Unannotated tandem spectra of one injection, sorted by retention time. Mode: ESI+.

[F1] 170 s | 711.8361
# moderate [5-30%]
168.070 186.067 193.026 244.098 300.123 327.179 457.207 474.189 509.240 519.750 526.320 591.049
# intense [above 30% of base peak]
286.141 456.210

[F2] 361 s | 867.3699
# faint [below 5%]
437.194
# moderate [5-30%]
454.170 455.166
# intense [above 30% of base peak]
453.166

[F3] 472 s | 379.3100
# moderate [5-30%]
108.087 114.034 149.110 154.945 155.067 182.083 183.087 183.117 184.074 195.091 195.959 196.096 253.042
# intense [above 30% of base peak]
379.311

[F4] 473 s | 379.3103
# moderate [5-30%]
54.921 95.067 164.802 169.089 182.084 194.074 195.087 196.095 264.262 277.990 279.723 313.201 361.167
# intense [above 30% of base peak]
379.313

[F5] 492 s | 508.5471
# moderate [5-30%]
97.099 194.091 199.049 200.043 203.171 223.156 256.261 294.324 338.342 369.336 381.739 451.329 494.399
# intense [above 30% of base peak]
508.544

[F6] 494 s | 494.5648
# moderate [5-30%]
133.085 139.089 155.010 307.105 322.346 323.351 340.357 364.178 365.182 381.187 434.375
# intense [above 30% of base peak]
251.044 363.169 494.561

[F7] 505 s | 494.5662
# moderate [5-30%]
82.942 87.043 115.024 129.102 172.973 184.041 251.041 270.306 310.256 363.169 365.186 443.291 453.938
# intense [above 30% of base peak]
494.567

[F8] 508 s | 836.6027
# moderate [5-30%]
112.963 177.094 184.104 185.078 361.273 576.496 577.528 578.523 718.491 725.538 780.559 780.615 836.596
# intense [above 30% of base peak]
184.072

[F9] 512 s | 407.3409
# faint [below 5%]
104.109 163.071 196.848 335.184 366.326
# moderate [5-30%]
124.999 137.129 144.084 182.082 184.072 185.080 196.095 264.269
# intense [above 30% of base peak]
407.342

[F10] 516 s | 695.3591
# moderate [5-30%]
184.075 207.999 550.517 550.623 551.518 553.538 582.249 583.258 637.420
# intense [above 30% of base peak]
552.536 581.244 637.326 638.312 659.283

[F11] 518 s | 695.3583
# moderate [5-30%]
95.088 239.043 326.303 327.312 393.089 554.537 637.307 659.283
# intense [above 30% of base peak]
184.072 550.515 551.520 552.533 553.536 581.240

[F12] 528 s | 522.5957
# moderate [5-30%]
136.092 138.066 140.070 142.184 163.069 170.916 184.074 258.104 270.327 380.399 384.360 386.382 426.362
# intense [above 30% of base peak]
522.595

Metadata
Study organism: Homo sapiens
MS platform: maXis
Preparation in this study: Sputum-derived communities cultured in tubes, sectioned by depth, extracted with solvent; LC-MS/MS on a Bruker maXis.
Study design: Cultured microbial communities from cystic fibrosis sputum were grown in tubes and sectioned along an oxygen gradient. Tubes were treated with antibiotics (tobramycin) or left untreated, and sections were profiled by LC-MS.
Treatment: tobramycin
Material: sputum culture section
Title: 3D WinCF Tubes
